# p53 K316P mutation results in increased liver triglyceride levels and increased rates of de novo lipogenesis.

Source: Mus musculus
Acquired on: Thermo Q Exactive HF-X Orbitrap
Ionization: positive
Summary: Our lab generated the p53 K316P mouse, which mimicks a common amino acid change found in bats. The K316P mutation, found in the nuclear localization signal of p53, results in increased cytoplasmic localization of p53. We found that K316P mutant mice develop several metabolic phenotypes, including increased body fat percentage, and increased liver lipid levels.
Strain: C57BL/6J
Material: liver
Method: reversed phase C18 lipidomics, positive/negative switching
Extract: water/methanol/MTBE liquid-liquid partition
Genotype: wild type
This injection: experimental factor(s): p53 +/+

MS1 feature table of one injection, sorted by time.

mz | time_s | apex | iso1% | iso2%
701.645 | 951 | 1.2e6 | - | -
1433.250 | 951 | 1.2e6 | 89 | -
575.575 | 951 | 1.2e6 | - | -
1026.940 | 951 | 1.0e6 | - | -
650.617 | 951 | 1.0e6 | - | -
1237.178 | 951 | 7.8e5 | - | -
871.810 | 953 | 7.6e6 | 56 | -
849.830 | 953 | 2.6e6 | 56 | -
675.664 | 953 | 1.9e6 | - | -
1407.237 | 953 | 1.8e6 | 98 | 106
549.561 | 953 | 1.5e6 | 41 | -
1020.938 | 953 | 1.5e6 | 77 | 62
677.643 | 953 | 1.4e6 | 59 | -
581.543 | 953 | 8.2e5 | - | -
814.628 | 953 | 6.4e5 | - | -
1143.062 | 953 | 5.9e5 | - | -
866.856 | 954 | 1.2e7 | 62 | 20
1091.033 | 954 | 2.8e6 | 72 | -
1383.235 | 954 | 2.0e6 | 92 | -
887.786 | 954 | 1.7e6 | - | -
950.950 | 954 | 1.5e6 | - | -
817.765 | 954 | 1.2e6 | - | -
1877.033 | 954 | 9.1e5 | 184 | -
1833.995 | 954 | 7.9e5 | - | -
835.606 | 954 | 6.5e5 | - | -
809.587 | 954 | 6.0e5 | - | -
791.750 | 955 | 2.7e6 | 61 | -
1040.956 | 955 | 2.6e6 | 68 | 34
1065.018 | 955 | 2.3e6 | 85 | -
715.661 | 955 | 2.1e6 | - | -
1117.049 | 955 | 1.5e6 | 88 | -
848.841 | 955 | 1.4e6 | - | -
1877.534 | 955 | 1.0e6 | 164 | -
1834.493 | 955 | 7.3e5 | - | -
1069.972 | 955 | 6.8e5 | - | -
1008.742 | 955 | 6.1e5 | - | -
1193.114 | 957 | 2.6e6 | 81 | -
996.935 | 957 | 1.9e6 | 75 | -
979.904 | 957 | 8.6e5 | - | -
650.649 | 957 | 7.6e5 | - | -
1014.943 | 958 | 1.5e7 | 74 | 30
932.909 | 958 | 1.6e6 | 84 | -
1066.970 | 958 | 1.4e6 | 88 | -
605.587 | 958 | 1.2e6 | - | -
439.379 | 958 | 9.1e5 | - | -
689.645 | 959 | 2.1e7 | 46 | 18
993.884 | 959 | 4.8e6 | 60 | 23
633.618 | 959 | 2.3e6 | 36 | -
1009.857 | 959 | 1.9e6 | 63 | -
717.676 | 959 | 1.7e6 | 52 | -
1047.006 | 959 | 1.7e6 | 54 | -
1073.024 | 959 | 1.5e6 | 75 | -
1019.900 | 959 | 1.5e6 | 70 | -
1059.007 | 959 | 1.4e6 | 81 | -
983.840 | 959 | 1.3e6 | - | -
716.664 | 959 | 1.2e6 | - | -
822.826 | 959 | 1.2e6 | 59 | -
1187.088 | 959 | 1.1e6 | - | -
1032.987 | 959 | 1.1e6 | 79 | -
661.649 | 959 | 9.3e5 | - | -
792.708 | 959 | 6.3e5 | - | -
663.629 | 961 | 1.1e7 | 50 | 13
967.867 | 961 | 4.1e6 | 72 | 30
240.232 | 961 | 4.0e6 | - | -
906.886 | 961 | 3.4e6 | 75 | -
579.572 | 961 | 3.4e6 | 42 | -
911.842 | 961 | 1.7e6 | 71 | -
1161.074 | 961 | 1.6e6 | 75 | -
619.568 | 961 | 1.1e6 | - | -
980.912 | 961 | 7.4e5 | - | -
697.650 | 961 | 7.1e5 | - | -
1213.103 | 961 | 6.8e5 | 80 | -
1169.083 | 961 | 6.4e5 | - | -
816.706 | 961 | 5.7e5 | - | -
936.896 | 962 | 1.1e7 | 68 | 22
607.603 | 962 | 4.5e6 | 49 | -
1165.082 | 962 | 1.5e6 | 86 | -
681.633 | 962 | 1.1e6 | 57 | -
324.326 | 962 | 1.0e6 | - | -
591.536 | 962 | 9.7e5 | - | -
1093.993 | 962 | 7.9e5 | - | -
914.894 | 962 | 7.2e5 | - | -
964.715 | 962 | 6.8e5 | - | -
1135.059 | 962 | 6.7e5 | - | -
1052.768 | 962 | 5.6e5 | - | -
1178.100 | 964 | 1.1e7 | 96 | 47
1216.054 | 964 | 5.6e6 | 97 | 53
1200.080 | 964 | 4.3e6 | 104 | 50
888.876 | 964 | 2.6e6 | 48 | -
880.872 | 964 | 1.7e6 | - | -
635.633 | 964 | 1.6e6 | 50 | -
1307.090 | 964 | 1.3e6 | - | -
885.828 | 964 | 9.8e5 | - | -
944.862 | 964 | 8.2e5 | 72 | -
992.747 | 964 | 7.5e5 | - | -
1683.245 | 964 | 6.0e5 | - | -
645.619 | 965 | 6.1e6 | 54 | -
1281.075 | 965 | 2.3e6 | 91 | 47
589.592 | 965 | 1.9e6 | 49 | -
1319.091 | 965 | 1.7e6 | 104 | 53
565.520 | 965 | 1.2e6 | - | -
1547.342 | 965 | 9.2e5 | - | -
673.650 | 966 | 1.1e7 | 47 | -
862.859 | 966 | 2.5e6 | 61 | -
998.950 | 966 | 1.8e6 | 75 | -
701.681 | 966 | 1.7e6 | - | -
1293.076 | 966 | 1.6e6 | 108 | -
981.921 | 966 | 5.5e5 | - | -
929.891 | 968 | 5.7e6 | 59 | 26
1031.013 | 968 | 2.7e6 | 85 | 33
1017.000 | 968 | 2.7e6 | 68 | -
1028.957 | 968 | 1.2e6 | 86 | -
1080.990 | 968 | 9.7e5 | 66 | -
672.638 | 968 | 8.2e5 | - | -
1913.543 | 968 | 5.9e5 | 234 | -
951.871 | 969 | 1.3e7 | 66 | 26
659.598 | 969 | 9.5e6 | 45 | -
972.934 | 969 | 5.4e6 | 72 | -
967.847 | 969 | 3.5e6 | 64 | 33
1002.942 | 969 | 3.2e6 | 63 | -
1385.253 | 969 | 2.5e6 | 100 | 48
977.884 | 969 | 1.6e6 | 76 | -
563.577 | 969 | 1.5e6 | 48 | -
1359.238 | 969 | 1.3e6 | 103 | 52
955.905 | 969 | 1.1e6 | - | -
703.660 | 969 | 9.3e5 | - | -
1435.264 | 969 | 7.7e5 | 92 | 98
675.664 | 971 | 5.7e6 | 50 | -
976.926 | 971 | 3.8e6 | 52 | -
1092.971 | 971 | 2.4e6 | 85 | 56
1075.943 | 971 | 2.0e6 | 76 | -
537.447 | 971 | 1.9e6 | - | -
836.843 | 971 | 1.7e6 | 65 | -
1411.268 | 971 | 1.4e6 | 118 | 52
1297.103 | 971 | 1.0e6 | 62 | -
1168.851 | 971 | 7.0e5 | - | -
1787.617 | 971 | 5.8e5 | - | -
304.300 | 971 | 5.6e5 | - | -
859.756 | 971 | 5.5e5 | - | -
1049.927 | 972 | 3.0e7 | 79 | 31
1066.954 | 972 | 2.8e7 | 80 | 32
593.587 | 972 | 2.8e7 | 44 | 10
920.901 | 972 | 2.5e7 | 64 | 20
925.856 | 972 | 1.1e7 | 64 | 20
793.686 | 972 | 7.9e6 | 58 | 16
633.582 | 972 | 7.2e6 | 47 | -
1151.048 | 972 | 6.8e6 | 91 | 35
1071.909 | 972 | 6.7e6 | 83 | 35
1137.033 | 972 | 5.7e6 | 79 | 37
903.875 | 972 | 4.2e6 | 60 | -
950.911 | 972 | 3.0e6 | 47 | -
941.830 | 972 | 2.6e6 | 69 | -
1004.999 | 972 | 2.2e6 | 67 | -
990.984 | 972 | 2.0e6 | 72 | -
1803.643 | 972 | 1.9e6 | 138 | -
329.167 | 972 | 1.8e6 | - | -
1087.880 | 972 | 1.3e6 | 85 | -
1119.004 | 972 | 1.1e6 | - | -
1870.506 | 972 | 8.5e5 | 96 | 97
1119.064 | 972 | 8.5e5 | 92 | -
1871.006 | 972 | 8.1e5 | 100 | -
678.646 | 972 | 7.6e5 | - | -
876.872 | 973 | 1.0e6 | - | -
1065.942 | 973 | 6.2e5 | - | -
955.854 | 973 | 5.7e5 | - | -
621.618 | 975 | 2.5e7 | 47 | 12
894.886 | 975 | 6.2e6 | 61 | 25
649.646 | 975 | 5.0e6 | 48 | -
899.841 | 975 | 3.6e6 | 47 | -
1090.953 | 975 | 1.4e6 | 79 | -
1093.048 | 975 | 1.2e6 | 73 | -
1245.075 | 975 | 1.1e6 | - | -
915.816 | 975 | 1.0e6 | 69 | -
1271.091 | 975 | 9.2e5 | 99 | -
1217.121 | 975 | 8.6e5 | 77 | -
819.781 | 975 | 7.6e5 | - | -
1191.101 | 978 | 1.6e6 | 90 | 48
1069.996 | 978 | 1.6e6 | 54 | -
1095.007 | 979 | 5.5e6 | 79 | -
1042.975 | 979 | 3.0e6 | 78 | 35
717.676 | 979 | 1.6e6 | 57 | -
960.939 | 979 | 8.9e5 | - | -
798.743 | 979 | 8.2e5 | - | -
633.618 | 979 | 7.2e5 | - | -
1098.013 | 979 | 6.5e5 | - | -
1016.959 | 980 | 6.3e6 | 71 | 27
338.342 | 980 | 5.3e6 | - | -
990.943 | 982 | 9.9e6 | 68 | 26
1261.174 | 982 | 4.2e6 | 95 | -
1277.167 | 982 | 2.6e6 | 117 | 53
691.660 | 982 | 2.4e6 | - | -
934.920 | 982 | 2.1e6 | 61 | -
1226.134 | 982 | 1.4e6 | 106 | -
661.650 | 982 | 1.2e6 | 53 | -
995.897 | 982 | 1.0e6 | - | -
939.872 | 982 | 9.3e5 | - | -
1145.020 | 982 | 9.1e5 | 89 | -
850.855 | 982 | 7.5e5 | 70 | -
1243.156 | 982 | 6.4e5 | - | -
607.603 | 983 | 2.1e6 | 51 | -
964.927 | 985 | 4.0e6 | 65 | 26
1171.037 | 985 | 1.9e6 | 103 | -
635.634 | 985 | 1.7e6 | 55 | -
1121.021 | 985 | 1.7e6 | 81 | -
1283.093 | 985 | 1.3e6 | - | -
1951.053 | 985 | 7.6e5 | 155 | -
1322.109 | 985 | 6.8e5 | - | -
673.650 | 986 | 5.7e6 | 47 | -
1000.964 | 986 | 2.6e6 | 87 | 31
916.907 | 986 | 1.1e6 | - | -
1387.268 | 986 | 8.8e5 | 100 | -
908.905 | 986 | 7.7e5 | - | -
589.592 | 986 | 6.4e5 | - | -
1458.357 | 986 | 6.0e5 | - | -
1805.653 | 988 | 2.2e6 | - | -
1006.922 | 988 | 6.4e5 | - | -
783.726 | 988 | 6.0e5 | - | -
1284.117 | 989 | 1.1e7 | 106 | 56
701.681 | 989 | 2.5e6 | 58 | -
1090.007 | 989 | 1.6e6 | - | -
1083.006 | 989 | 1.4e6 | 85 | -
1164.084 | 989 | 1.4e6 | - | -
890.891 | 989 | 1.2e6 | 70 | -
817.758 | 989 | 1.1e6 | - | -
1056.990 | 989 | 1.1e6 | 71 | -
1299.122 | 989 | 1.0e6 | 93 | -
1059.046 | 989 | 8.9e5 | 102 | -
1021.946 | 989 | 8.2e5 | 90 | -
1234.144 | 989 | 8.1e5 | - | -
961.898 | 989 | 7.3e5 | - | -
918.849 | 989 | 5.9e5 | - | -
563.576 | 989 | 5.8e5 | - | -
1124.826 | 989 | 5.7e5 | - | -
647.634 | 990 | 1.8e7 | 48 | -
1268.140 | 990 | 1.1e7 | 108 | 56
974.948 | 990 | 9.4e6 | 68 | 27
979.901 | 990 | 3.6e6 | 55 | 23
1109.022 | 990 | 2.9e6 | 69 | -
957.922 | 990 | 1.5e6 | - | -
660.601 | 990 | 1.2e6 | - | -
1413.283 | 990 | 1.1e6 | 83 | 49
995.878 | 990 | 1.1e6 | 62 | -
892.835 | 990 | 1.1e6 | - | -
891.831 | 990 | 1.1e6 | - | -
749.695 | 990 | 1.0e6 | - | -
1045.030 | 990 | 9.9e5 | - | -
1702.259 | 990 | 7.3e5 | - | -
755.704 | 990 | 7.1e5 | - | -
886.617 | 990 | 6.9e5 | - | -
948.720 | 990 | 6.6e5 | - | -
1788.623 | 990 | 5.9e5 | - | -
767.696 | 990 | 5.5e5 | - | -
1090.953 | 992 | 2.5e6 | 95 | -
1064.938 | 992 | 1.4e6 | - | -
1573.421 | 992 | 1.3e6 | 127 | 89
1273.104 | 992 | 9.5e5 | 96 | -
1176.051 | 992 | 7.9e5 | - | -
675.665 | 993 | 6.8e6 | 50 | 19
1004.956 | 993 | 9.3e5 | 64 | -
1019.013 | 993 | 6.7e5 | 87 | -
948.933 | 995 | 7.6e6 | 70 | 23
1077.958 | 995 | 4.1e6 | 80 | 34
953.887 | 995 | 3.5e6 | 66 | 24
661.613 | 995 | 1.5e6 | 36 | -
931.907 | 995 | 1.4e6 | 64 | -
969.862 | 995 | 1.1e6 | 62 | -
978.942 | 995 | 1.0e6 | 56 | -
864.874 | 995 | 1.0e6 | 72 | -
1033.028 | 995 | 9.4e5 | 59 | -
1165.064 | 995 | 8.9e5 | 89 | -
1030.973 | 995 | 6.6e5 | - | -
621.619 | 996 | 8.6e6 | 47 | 10
1094.984 | 996 | 4.3e6 | 81 | -
1147.035 | 996 | 1.4e6 | 114 | -
1099.939 | 996 | 1.3e6 | 62 | -
1179.078 | 996 | 1.2e6 | 77 | -
1075.942 | 996 | 6.8e5 | 81 | -
1177.062 | 996 | 6.5e5 | - | -
649.650 | 998 | 6.6e6 | 47 | 14
635.597 | 998 | 5.7e5 | - | -
793.686 | 999 | 1.1e7 | 61 | 19
1049.928 | 999 | 9.2e6 | 84 | 32
1151.049 | 999 | 6.7e6 | 84 | 39
1071.910 | 999 | 5.6e6 | 81 | 34
1137.033 | 999 | 4.7e6 | 90 | 39
922.918 | 999 | 2.2e6 | 75 | -
537.447 | 999 | 2.0e6 | 42 | -
1087.880 | 999 | 1.4e6 | 78 | 36
927.873 | 999 | 1.3e6 | - | -
669.562 | 999 | 5.6e5 | - | -
1219.135 | 999 | 5.6e5 | - | -
1066.954 | 1000 | 2.1e7 | 81 | 33
1097.024 | 1000 | 7.4e6 | 77 | 34
799.753 | 1000 | 1.1e6 | 56 | -
1101.980 | 1000 | 7.4e5 | - | -
1071.008 | 1002 | 4.5e6 | 71 | 29
797.740 | 1002 | 1.7e6 | 51 | -
1044.990 | 1002 | 1.7e6 | 66 | 31
1123.038 | 1003 | 1.1e7 | 78 | 31
826.774 | 1003 | 1.5e6 | 40 | -
1127.992 | 1003 | 8.7e5 | 79 | -
1018.973 | 1004 | 1.8e6 | 70 | 27
1173.052 | 1004 | 1.4e6 | 101 | -
311.126 | 1004 | 7.3e5 | - | -
821.745 | 1004 | 5.6e5 | - | -
962.952 | 1006 | 8.2e5 | 70 | -
1150.056 | 1007 | 1.5e6 | - | -
992.957 | 1007 | 1.4e6 | 65 | -
635.634 | 1007 | 7.4e5 | 60 | -
1199.069 | 1009 | 9.1e5 | 87 | -
1329.236 | 1010 | 3.6e6 | 105 | -
1345.232 | 1010 | 2.3e6 | 117 | 54
701.681 | 1010 | 1.5e6 | 56 | -
1294.198 | 1010 | 1.4e6 | 99 | 59
1028.996 | 1010 | 9.7e5 | 70 | -
1111.038 | 1013 | 2.7e6 | 80 | 31
1002.979 | 1015 | 2.5e6 | 66 | 25
1085.021 | 1015 | 1.8e6 | 81 | 27
1007.932 | 1015 | 9.6e5 | 67 | -
675.665 | 1016 | 3.1e6 | 63 | -
1075.942 | 1016 | 1.0e6 | 68 | -
241.236 | 1016 | 7.8e5 | - | -
832.636 | 1016 | 6.1e5 | - | -
839.787 | 1016 | 5.6e5 | - | -
1314.225 | 1018 | 2.8e7 | 104 | 55
1352.181 | 1018 | 1.1e7 | 107 | 64
1336.200 | 1018 | 1.0e7 | 120 | 66
1092.969 | 1018 | 3.5e6 | 87 | -
340.394 | 1018 | 2.1e6 | 30 | -
1806.662 | 1018 | 2.0e6 | 63 | -
1149.053 | 1018 | 1.8e6 | - | -
1700.251 | 1018 | 1.4e6 | 105 | -
703.696 | 1018 | 1.3e6 | 50 | -
1158.071 | 1018 | 1.3e6 | 92 | -
1177.069 | 1018 | 1.2e6 | 100 | -
1232.147 | 1018 | 1.1e6 | 78 | -
1022.949 | 1018 | 8.9e5 | - | -
1163.054 | 1018 | 8.4e5 | - | -
891.829 | 1018 | 7.7e5 | - | -
1405.197 | 1018 | 7.5e5 | - | -
1090.009 | 1018 | 7.3e5 | - | -
1820.210 | 1018 | 7.2e5 | 80 | -
972.894 | 1018 | 6.8e5 | - | -
1915.533 | 1018 | 6.2e5 | 116 | -
565.568 | 1018 | 6.1e5 | - | -
327.253 | 1018 | 5.7e5 | - | -
1151.048 | 1019 | 1.6e7 | 86 | 42
1049.927 | 1019 | 1.4e7 | 77 | 32
1137.032 | 1019 | 1.0e7 | 92 | 37
793.686 | 1019 | 8.7e6 | 63 | 19
365.106 | 1019 | 2.8e6 | 16 | -
268.264 | 1019 | 2.7e6 | - | -
976.964 | 1019 | 2.3e6 | 64 | -
1071.908 | 1019 | 2.1e6 | 78 | -
981.919 | 1019 | 1.2e6 | - | -
749.695 | 1019 | 1.1e6 | - | -
953.884 | 1019 | 1.0e6 | - | -
1027.957 | 1019 | 9.5e5 | - | -
1030.931 | 1019 | 9.4e5 | 86 | -
1021.947 | 1019 | 7.4e5 | - | -
904.693 | 1019 | 7.3e5 | - | -
1036.774 | 1019 | 6.9e5 | - | -
681.633 | 1019 | 6.9e5 | - | -
689.645 | 1019 | 6.7e5 | - | -
347.274 | 1019 | 6.6e5 | - | -
918.849 | 1019 | 5.8e5 | - | -
1500.411 | 1019 | 5.6e5 | 106 | -
367.336 | 1019 | 5.6e5 | - | -
649.650 | 1020 | 2.5e6 | 47 | -
1798.229 | 1020 | 2.3e6 | 108 | 65
537.446 | 1020 | 2.0e6 | 45 | -
1165.072 | 1020 | 9.7e5 | - | -
537.537 | 1020 | 7.6e5 | - | -
892.905 | 1020 | 5.8e5 | - | -
1871.705 | 1022 | 1.6e6 | 139 | 102
1175.065 | 1022 | 1.1e6 | 94 | -
677.681 | 1023 | 1.7e6 | 41 | -
799.754 | 1023 | 1.1e6 | 48 | -
1077.959 | 1025 | 1.4e6 | 91 | 35
1179.081 | 1025 | 1.1e6 | 78 | 32
1165.063 | 1025 | 1.1e6 | - | -
1099.944 | 1025 | 8.1e5 | 102 | -
821.714 | 1025 | 5.6e5 | - | -
1125.054 | 1026 | 1.4e7 | 84 | 33
1094.985 | 1026 | 3.2e6 | 75 | 29
825.772 | 1026 | 2.9e6 | 57 | -
1073.022 | 1026 | 2.3e6 | 69 | 33
827.784 | 1026 | 2.1e6 | 54 | -
1130.010 | 1026 | 1.2e6 | 72 | -
1099.038 | 1028 | 8.1e6 | 82 | 33
801.770 | 1028 | 9.6e5 | 62 | -
1103.994 | 1028 | 7.8e5 | 83 | -
1152.071 | 1029 | 4.7e6 | - | -
854.805 | 1029 | 6.9e5 | - | -
1154.078 | 1029 | 6.1e5 | - | -
1201.083 | 1030 | 7.5e5 | 67 | -
1047.005 | 1030 | 6.4e5 | 79 | -
1278.172 | 1032 | 7.7e5 | - | -
1020.990 | 1033 | 7.6e5 | 85 | -
1080.969 | 1033 | 6.7e5 | 87 | -
